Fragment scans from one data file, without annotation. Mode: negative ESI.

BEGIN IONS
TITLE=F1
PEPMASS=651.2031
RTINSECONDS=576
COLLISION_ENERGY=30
314.106 100
315.109 9
END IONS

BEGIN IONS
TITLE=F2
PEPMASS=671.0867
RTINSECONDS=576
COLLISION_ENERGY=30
113.024 8
133.014 4
137.024 25
159.006 3
175.025 2
193.035 3
218.989 2
219.027 7
231.027 2
233.007 3
275.017 2
312.984 2
335.039 100
337.015 2
356.974 2
357.021 6
375.015 7
395.021 4
END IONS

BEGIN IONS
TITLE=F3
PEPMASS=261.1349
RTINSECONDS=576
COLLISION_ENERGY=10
197.082 1
243.124 2
261.134 100
END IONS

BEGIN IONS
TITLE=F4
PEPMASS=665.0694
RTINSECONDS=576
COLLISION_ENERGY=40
113.024 3
137.024 13
187.007 3
192.982 48
218.998 3
221.013 3
234.993 21
243.034 7
246.993 70
248.972 46
249.008 9
261.008 7
262.988 4
269.013 30
274.988 2
289.003 9
290.982 4
313.003 100
END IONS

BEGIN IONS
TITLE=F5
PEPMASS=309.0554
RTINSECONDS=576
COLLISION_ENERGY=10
179.005 4
180.012 100
181.016 6
309.055 9
END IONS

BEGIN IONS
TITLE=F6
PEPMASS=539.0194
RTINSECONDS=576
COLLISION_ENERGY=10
137.024 1
187.007 5
335.038 3
338.986 3
356.996 4
362.987 10
400.988 2
403.026 5
423.006 2
435.006 1
539.018 100
END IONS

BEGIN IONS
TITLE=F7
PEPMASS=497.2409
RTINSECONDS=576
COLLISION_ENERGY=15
187.007 5
287.023 1
451.113 2
497.239 100
END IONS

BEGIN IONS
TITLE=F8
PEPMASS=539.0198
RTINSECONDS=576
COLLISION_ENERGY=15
175.024 3
187.007 23
284.975 8
335.039 13
338.986 16
340.965 5
356.996 26
358.975 4
362.986 76
400.986 10
403.026 4
404.996 4
423.007 4
435.006 3
451.002 3
478.997 3
490.997 3
539.018 100
END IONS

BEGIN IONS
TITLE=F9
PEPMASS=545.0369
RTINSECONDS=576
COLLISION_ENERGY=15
187.007 15
327.047 3
335.039 100
343.010 9
347.021 6
369.003 10
385.021 3
411.013 3
465.078 5
485.014 3
545.033 10
END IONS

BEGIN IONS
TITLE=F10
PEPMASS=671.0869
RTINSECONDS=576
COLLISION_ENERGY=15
137.024 5
319.022 3
335.039 100
353.049 7
357.021 20
495.052 31
533.053 6
END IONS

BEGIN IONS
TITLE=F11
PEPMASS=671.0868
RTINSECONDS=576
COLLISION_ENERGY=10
137.024 5
313.057 3
319.020 2
335.039 50
353.049 7
357.021 37
357.083 3
357.120 3
374.984 2
495.052 100
513.063 4
533.052 17
671.087 9
END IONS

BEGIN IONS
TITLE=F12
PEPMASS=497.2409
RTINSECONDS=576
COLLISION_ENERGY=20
113.024 1
175.025 1
187.007 7
287.023 2
321.060 3
429.156 1
431.168 2
451.114 3
461.179 1
497.240 100
END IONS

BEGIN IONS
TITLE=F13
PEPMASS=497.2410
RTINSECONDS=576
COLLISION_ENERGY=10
187.007 3
287.023 1
497.240 100
END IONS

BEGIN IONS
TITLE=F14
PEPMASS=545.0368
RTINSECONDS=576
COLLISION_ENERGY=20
137.024 2
187.007 18
282.990 2
327.047 6
335.039 100
343.010 5
347.021 3
369.003 5
465.077 2
END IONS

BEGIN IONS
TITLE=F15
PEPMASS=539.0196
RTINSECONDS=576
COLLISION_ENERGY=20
187.007 30
246.993 4
284.975 13
335.039 8
338.986 16
340.965 7
342.981 3
351.004 3
356.997 16
358.975 3
362.986 100
382.976 2
400.986 6
404.997 3
435.007 2
539.018 20
END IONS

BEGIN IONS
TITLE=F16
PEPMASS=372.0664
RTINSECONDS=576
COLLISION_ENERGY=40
79.957 5
85.029 3
234.150 55
314.107 100
END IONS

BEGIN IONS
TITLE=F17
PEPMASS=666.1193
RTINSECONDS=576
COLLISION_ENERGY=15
187.007 5
314.107 19
352.014 3
412.075 4
424.075 22
426.055 6
466.086 3
489.036 8
490.039 25
490.086 100
528.088 5
666.118 64
END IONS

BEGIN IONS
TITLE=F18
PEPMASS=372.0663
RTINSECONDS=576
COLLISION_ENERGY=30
113.024 3
234.150 4
314.107 100
END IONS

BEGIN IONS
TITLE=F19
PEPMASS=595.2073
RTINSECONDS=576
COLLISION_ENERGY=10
161.985 1
227.997 3
263.103 1
595.206 100
END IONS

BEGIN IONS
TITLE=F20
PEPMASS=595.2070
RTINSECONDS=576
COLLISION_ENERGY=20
161.985 2
180.011 2
227.996 8
263.102 1
331.036 3
595.206 100
END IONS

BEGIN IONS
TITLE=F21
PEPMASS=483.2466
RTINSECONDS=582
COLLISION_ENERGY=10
241.119 100
242.122 8
END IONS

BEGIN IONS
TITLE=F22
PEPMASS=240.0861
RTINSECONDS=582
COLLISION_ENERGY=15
130.087 3
160.040 2
172.098 100
172.940 5
240.086 4
END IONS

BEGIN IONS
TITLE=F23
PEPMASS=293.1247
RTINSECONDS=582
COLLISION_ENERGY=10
147.032 1
225.076 1
249.981 2
293.124 100
END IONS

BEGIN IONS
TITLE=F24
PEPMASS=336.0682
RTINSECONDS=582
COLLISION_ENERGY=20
96.960 2
137.024 1
206.952 1
238.100 1
256.111 36
257.114 3
336.068 100
END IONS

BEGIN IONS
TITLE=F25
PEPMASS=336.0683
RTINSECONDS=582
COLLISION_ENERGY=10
256.111 1
336.068 100
END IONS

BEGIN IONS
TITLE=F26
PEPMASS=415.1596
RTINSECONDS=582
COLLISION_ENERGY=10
113.024 1
175.025 2
239.010 1
347.171 12
348.175 1
415.159 100
END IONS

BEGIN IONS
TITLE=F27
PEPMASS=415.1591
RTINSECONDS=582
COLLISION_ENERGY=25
113.024 9
175.024 2
347.171 100
348.174 10
358.054 2
415.160 10
END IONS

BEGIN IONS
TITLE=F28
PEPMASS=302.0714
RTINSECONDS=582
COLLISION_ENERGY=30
79.957 6
80.965 5
106.981 7
124.007 1
130.087 1
164.048 2
166.924 1
168.067 1
172.098 1
179.071 4
205.051 1
222.076 1
223.061 3
223.098 3
228.055 2
231.021 3
256.051 7
302.070 100
END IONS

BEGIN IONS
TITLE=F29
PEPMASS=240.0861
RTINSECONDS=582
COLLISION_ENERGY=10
172.098 100
172.941 4
240.085 36
END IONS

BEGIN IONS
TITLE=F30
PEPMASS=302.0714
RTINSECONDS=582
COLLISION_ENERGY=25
79.957 1
80.965 1
106.981 2
124.007 1
164.048 1
166.924 1
172.098 1
173.008 1
179.071 3
187.007 1
222.076 1
223.061 3
223.098 2
231.021 1
245.012 1
248.924 1
256.051 8
302.071 100
END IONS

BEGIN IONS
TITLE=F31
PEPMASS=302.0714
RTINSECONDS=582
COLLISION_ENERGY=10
187.007 1
256.051 1
302.071 100
END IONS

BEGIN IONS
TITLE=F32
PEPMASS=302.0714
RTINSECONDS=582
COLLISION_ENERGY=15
166.924 1
173.008 1
187.007 1
223.061 1
248.924 1
256.051 7
302.071 100
END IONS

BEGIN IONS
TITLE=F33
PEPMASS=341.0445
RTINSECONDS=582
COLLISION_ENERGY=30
82.029 25
100.933 100
101.933 9
116.928 17
126.019 48
155.975 12
181.978 23
182.986 14
183.970 10
195.970 12
209.949 10
249.033 21
251.048 97
252.052 11
261.033 12
277.028 10
279.044 9
295.038 8
END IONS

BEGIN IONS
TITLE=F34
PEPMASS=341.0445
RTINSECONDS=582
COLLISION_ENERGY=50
82.029 31
84.938 7
96.959 6
99.925 29
100.933 100
101.933 9
114.935 5
115.943 5
116.928 26
126.019 8
127.944 6
137.964 10
152.975 9
155.975 15
162.838 5
181.978 5
183.970 6
249.033 11
END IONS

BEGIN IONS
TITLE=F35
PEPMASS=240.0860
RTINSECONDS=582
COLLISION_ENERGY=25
118.966 2
128.108 4
130.087 70
150.915 4
160.040 22
161.024 3
172.098 100
172.940 6
END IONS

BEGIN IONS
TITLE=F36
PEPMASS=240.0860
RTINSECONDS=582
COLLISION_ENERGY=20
130.087 22
160.040 10
172.098 100
172.940 4
END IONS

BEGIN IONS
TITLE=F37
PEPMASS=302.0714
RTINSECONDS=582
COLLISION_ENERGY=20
166.924 1
172.098 1
173.008 1
179.071 1
187.007 1
222.077 1
223.061 3
223.098 1
248.925 1
256.051 8
302.070 100
END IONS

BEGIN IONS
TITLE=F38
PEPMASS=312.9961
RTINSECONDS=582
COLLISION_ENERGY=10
96.960 1
113.024 1
137.024 1
200.965 1
233.039 1
268.983 1
295.039 5
312.996 100
END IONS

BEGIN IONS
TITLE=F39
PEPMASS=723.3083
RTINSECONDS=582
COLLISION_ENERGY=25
361.149 100
362.153 10
END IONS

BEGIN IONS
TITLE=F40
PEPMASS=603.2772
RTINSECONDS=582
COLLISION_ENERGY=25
145.061 2
241.118 8
361.150 100
362.153 11
END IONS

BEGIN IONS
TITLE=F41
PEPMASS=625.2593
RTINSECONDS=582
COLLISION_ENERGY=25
113.023 2
145.061 11
241.118 56
242.122 5
361.150 100
362.153 12
625.259 8
END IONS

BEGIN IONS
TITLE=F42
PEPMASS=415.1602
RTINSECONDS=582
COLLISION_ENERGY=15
113.024 5
175.025 4
239.010 3
239.092 2
347.172 78
415.159 100
END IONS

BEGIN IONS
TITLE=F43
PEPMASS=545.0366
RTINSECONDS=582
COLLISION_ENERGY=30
71.014 3
113.024 13
133.014 6
137.024 41
159.006 6
175.025 3
187.007 48
201.001 3
201.017 3
219.028 11
231.028 4
233.007 4
246.992 3
275.017 4
282.989 3
327.047 14
335.039 100
431.125 3
END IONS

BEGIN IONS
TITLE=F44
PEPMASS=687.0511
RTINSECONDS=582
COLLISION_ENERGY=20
137.024 3
187.007 4
246.993 7
289.003 3
307.014 4
310.985 21
313.002 4
328.996 4
334.985 100
335.038 16
351.003 14
372.987 9
445.007 9
446.986 10
450.996 6
489.035 14
511.017 24
527.036 10
END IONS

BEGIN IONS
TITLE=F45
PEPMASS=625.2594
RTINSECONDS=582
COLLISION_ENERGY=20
145.061 4
241.118 59
242.122 5
361.068 3
361.150 100
362.153 11
625.258 40
END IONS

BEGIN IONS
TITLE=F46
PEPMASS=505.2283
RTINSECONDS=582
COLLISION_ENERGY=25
127.050 2
145.061 36
223.108 2
241.119 100
242.122 9
505.228 3
END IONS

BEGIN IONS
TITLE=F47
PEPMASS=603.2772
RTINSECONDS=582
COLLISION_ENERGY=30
75.007 4
113.023 6
145.061 6
241.118 8
361.150 100
362.153 12
END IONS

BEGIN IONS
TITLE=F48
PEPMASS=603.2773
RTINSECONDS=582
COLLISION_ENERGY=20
241.118 8
361.150 100
362.153 12
END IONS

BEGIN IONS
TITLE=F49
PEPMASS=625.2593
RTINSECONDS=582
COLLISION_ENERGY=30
75.007 4
113.023 6
145.061 28
241.118 52
242.122 4
361.150 100
362.153 12
END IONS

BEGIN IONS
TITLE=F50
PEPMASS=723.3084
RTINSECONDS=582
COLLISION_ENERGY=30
75.007 3
113.023 5
361.149 100
362.153 11
END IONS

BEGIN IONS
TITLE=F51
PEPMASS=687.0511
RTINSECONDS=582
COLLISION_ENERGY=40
137.024 11
192.982 38
234.993 11
246.993 46
248.972 15
249.008 12
256.975 10
261.008 7
262.988 5
269.013 7
270.990 5
285.006 5
289.003 12
290.983 7
309.006 16
310.985 20
313.003 29
334.985 100
END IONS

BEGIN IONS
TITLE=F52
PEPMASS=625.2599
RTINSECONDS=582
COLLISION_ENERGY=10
241.119 3
263.103 1
361.069 2
361.150 12
362.153 1
625.259 100
END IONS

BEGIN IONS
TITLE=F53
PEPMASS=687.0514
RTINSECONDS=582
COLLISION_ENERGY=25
137.024 4
187.007 4
246.993 15
248.972 3
256.975 6
289.003 8
290.982 7
307.014 6
310.985 21
313.003 10
332.993 3
334.985 100
335.038 11
351.004 19
372.987 6
446.986 5
489.035 6
511.018 4
END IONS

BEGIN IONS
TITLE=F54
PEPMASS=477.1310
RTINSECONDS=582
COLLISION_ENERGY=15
96.960 2
113.024 3
175.025 4
187.007 6
300.980 11
408.874 4
431.124 93
477.129 100
END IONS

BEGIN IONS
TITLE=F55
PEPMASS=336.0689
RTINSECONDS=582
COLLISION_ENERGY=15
113.024 1
138.028 1
187.007 1
256.111 6
336.068 100
END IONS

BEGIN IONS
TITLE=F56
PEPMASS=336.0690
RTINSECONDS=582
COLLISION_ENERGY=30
96.960 2
137.024 2
238.101 8
256.111 100
336.068 16
END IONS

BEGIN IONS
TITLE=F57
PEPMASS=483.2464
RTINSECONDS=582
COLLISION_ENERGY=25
96.959 3
113.023 3
127.050 4
145.061 56
185.875 2
206.996 5
218.996 37
223.108 3
241.118 100
242.123 8
246.007 3
264.920 4
301.886 14
339.087 2
402.943 4
423.144 14
424.149 2
446.979 2
END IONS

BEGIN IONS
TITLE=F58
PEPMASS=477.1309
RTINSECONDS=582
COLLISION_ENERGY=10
175.024 1
187.007 3
254.994 1
300.980 3
408.873 2
431.124 13
477.129 100
END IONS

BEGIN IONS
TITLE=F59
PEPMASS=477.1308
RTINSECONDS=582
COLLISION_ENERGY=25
113.024 5
174.956 3
175.025 2
187.007 5
258.978 8
300.980 5
385.119 4
413.113 2
431.124 100
477.129 4
END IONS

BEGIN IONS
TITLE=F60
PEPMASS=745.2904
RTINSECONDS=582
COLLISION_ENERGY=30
75.007 3
96.959 4
113.023 5
241.118 3
361.149 100
362.153 11
END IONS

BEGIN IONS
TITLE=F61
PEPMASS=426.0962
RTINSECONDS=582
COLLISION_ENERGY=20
82.029 3
113.023 3
143.045 6
161.986 100
162.990 3
182.027 25
225.051 32
226.054 3
241.119 5
243.061 31
244.065 3
314.106 3
336.088 4
426.095 4
END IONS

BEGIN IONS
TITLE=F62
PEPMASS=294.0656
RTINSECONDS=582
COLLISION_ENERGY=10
251.049 1
294.065 100
END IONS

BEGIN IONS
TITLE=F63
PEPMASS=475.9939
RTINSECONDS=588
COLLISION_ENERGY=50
79.956 3
85.028 3
96.959 4
113.023 2
124.039 4
164.034 2
166.050 100
167.053 6
221.985 2
246.007 7
END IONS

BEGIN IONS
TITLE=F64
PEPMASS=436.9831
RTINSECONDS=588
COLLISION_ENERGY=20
206.996 100
207.999 5
END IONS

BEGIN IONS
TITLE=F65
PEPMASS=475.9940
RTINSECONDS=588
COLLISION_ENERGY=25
96.959 3
113.023 8
166.050 11
175.024 3
206.996 2
246.007 100
247.010 6
301.071 3
END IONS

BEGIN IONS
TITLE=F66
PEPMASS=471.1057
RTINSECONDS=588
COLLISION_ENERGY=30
79.956 2
113.023 4
127.050 8
145.061 100
146.064 4
197.128 4
206.996 77
207.999 4
223.108 3
241.119 67
242.122 6
246.007 3
403.197 5
END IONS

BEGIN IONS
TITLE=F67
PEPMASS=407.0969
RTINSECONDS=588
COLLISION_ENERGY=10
113.024 3
175.024 3
339.108 61
340.112 3
361.091 8
407.096 100
END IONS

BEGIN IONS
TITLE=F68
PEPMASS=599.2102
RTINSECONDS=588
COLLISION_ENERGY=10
113.023 3
175.024 3
206.996 3
241.119 18
357.082 100
358.086 11
END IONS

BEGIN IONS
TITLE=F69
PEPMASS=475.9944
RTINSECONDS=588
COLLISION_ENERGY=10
246.007 100
247.011 7
475.995 5
END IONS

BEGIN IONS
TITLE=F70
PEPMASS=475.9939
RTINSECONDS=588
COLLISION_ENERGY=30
85.028 3
96.959 4
113.023 8
164.034 2
166.050 32
167.053 2
206.996 2
246.007 100
247.010 7
301.071 4
END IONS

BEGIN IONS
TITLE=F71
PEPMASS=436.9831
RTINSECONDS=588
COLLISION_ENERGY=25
113.023 2
206.996 100
207.999 5
END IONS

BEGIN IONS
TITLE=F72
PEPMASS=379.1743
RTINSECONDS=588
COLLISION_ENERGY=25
85.029 2
113.024 13
145.098 3
174.956 5
175.025 3
203.129 2
227.140 4
239.140 2
269.187 7
270.195 4
315.175 100
331.192 4
364.150 8
379.174 64
END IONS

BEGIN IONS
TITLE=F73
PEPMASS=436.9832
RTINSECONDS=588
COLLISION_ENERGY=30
79.956 4
80.964 3
113.023 3
127.039 2
135.005 3
179.001 2
206.996 100
207.999 5
221.081 2
END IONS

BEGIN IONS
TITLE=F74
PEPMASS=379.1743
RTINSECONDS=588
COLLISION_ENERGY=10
113.024 2
174.956 1
175.025 3
193.035 1
242.944 2
310.931 1
311.077 1
315.175 1
379.174 100
END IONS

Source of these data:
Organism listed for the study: Homo sapiens
Study: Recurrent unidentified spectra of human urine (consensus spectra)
